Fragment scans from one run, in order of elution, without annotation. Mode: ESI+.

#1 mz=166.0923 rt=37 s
77.039(12.2), 79.056(15.4), 91.054(12.8), 95.049(6.0), 102.046(5.2), 103.055(100.0), 104.059(9.2), 105.044(18.6), 120.083(66.9), 121.086(18.2)

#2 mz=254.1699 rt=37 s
98.060(5.9), 125.071(15.2), 167.122(28.2), 194.130(8.8), 195.114(100.0), 196.118(25.2)

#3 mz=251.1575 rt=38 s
81.030(9.0), 83.062(10.9), 84.068(9.3), 98.061(8.5), 109.064(7.1), 110.069(20.8), 125.072(11.5), 153.100(6.3), 164.112(9.3), 167.119(29.5), 178.091(8.7), 187.082(5.7), 193.092(5.2), 194.130(21.9), 195.114(100.0), 223.169(6.6), 237.131(12.0)

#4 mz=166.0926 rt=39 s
77.039(18.9), 79.055(10.5), 91.054(19.5), 93.068(7.0), 95.049(7.9), 102.044(4.3), 103.054(100.0), 104.058(10.5), 105.046(14.6), 118.065(4.4), 119.074(5.2), 120.082(76.8), 121.084(6.7)

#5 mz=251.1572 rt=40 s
54.041(9.4), 110.072(31.5), 125.072(16.2), 130.974(6.6), 151.127(5.1), 153.100(5.3), 167.119(15.2), 194.126(12.4), 195.113(100.0), 196.106(6.3), 201.164(7.6), 205.134(8.4), 229.063(4.8), 237.130(6.9)

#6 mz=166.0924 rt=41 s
77.039(7.2), 79.056(6.2), 80.046(10.4), 91.052(24.7), 95.043(4.9), 102.045(4.1), 102.936(4.1), 103.054(100.0), 104.061(4.7), 105.040(20.5), 106.050(5.2), 107.057(4.4), 120.082(70.3)

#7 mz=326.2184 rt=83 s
70.063(7.6), 86.092(8.4), 111.057(7.1), 116.071(14.4), 132.070(7.6), 136.070(5.0), 137.075(8.1), 146.023(5.0), 187.177(6.8), 192.048(7.1), 213.123(100.0), 214.126(12.6), 219.083(8.9), 308.121(5.0)

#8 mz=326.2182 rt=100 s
70.066(11.9), 71.064(5.9), 86.096(6.8), 116.072(20.7), 125.068(5.7), 150.118(7.0), 170.060(5.5), 183.155(12.5), 190.031(4.6), 213.022(7.7), 213.124(100.0), 214.126(18.5), 216.094(5.3), 230.019(5.3), 230.154(6.4), 255.157(5.3), 260.088(4.2), 264.112(5.1), 272.054(7.3), 285.128(5.1), 290.090(5.3)

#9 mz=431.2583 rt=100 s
84.081(10.0), 86.096(30.5), 143.118(9.4), 146.059(12.0), 159.096(10.9), 175.126(7.9), 181.097(8.5), 187.142(23.2), 188.072(20.5), 188.155(8.2), 197.134(10.3), 199.117(7.9), 203.094(7.9), 205.092(8.2), 207.064(7.6), 213.087(8.5), 217.117(100.0), 218.113(10.0), 269.924(7.9), 300.152(14.7), 314.137(8.2), 332.156(13.8)

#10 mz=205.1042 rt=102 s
90.046(4.9), 91.056(7.2), 92.053(6.1), 115.055(40.6), 116.062(5.8), 117.061(50.9), 118.066(100.0), 119.072(19.8), 120.135(5.1), 130.069(14.0), 131.069(6.3), 132.082(19.1), 142.066(26.4), 143.072(69.3), 144.081(24.0), 145.085(15.3), 146.060(90.8), 159.094(16.5), 170.060(27.1), 171.067(5.1), 188.071(26.8), 189.074(6.0)

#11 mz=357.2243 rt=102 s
70.064(13.1), 86.096(9.0), 112.087(5.4), 118.069(4.8), 130.053(4.5), 142.106(5.1), 147.078(39.0), 167.081(4.9), 183.148(8.3), 197.094(4.8), 227.102(20.5), 228.095(4.4), 229.171(5.5), 240.133(5.7), 244.130(100.0), 245.127(7.9), 247.117(4.7), 273.170(4.7)

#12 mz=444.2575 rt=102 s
70.066(7.5), 97.072(7.2), 112.080(7.0), 130.051(14.3), 140.070(60.0), 146.057(9.5), 147.075(7.5), 157.093(7.0), 167.081(7.9), 173.130(17.9), 184.109(34.8), 185.093(16.3), 185.166(21.5), 188.070(20.1), 202.125(12.2), 213.085(35.5), 215.140(70.6), 216.142(30.8), 230.114(100.0), 231.120(17.7), 244.134(36.0), 264.133(12.0)

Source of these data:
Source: Pseudomonas aeruginosa
Instrument: microTOF LC
Preparation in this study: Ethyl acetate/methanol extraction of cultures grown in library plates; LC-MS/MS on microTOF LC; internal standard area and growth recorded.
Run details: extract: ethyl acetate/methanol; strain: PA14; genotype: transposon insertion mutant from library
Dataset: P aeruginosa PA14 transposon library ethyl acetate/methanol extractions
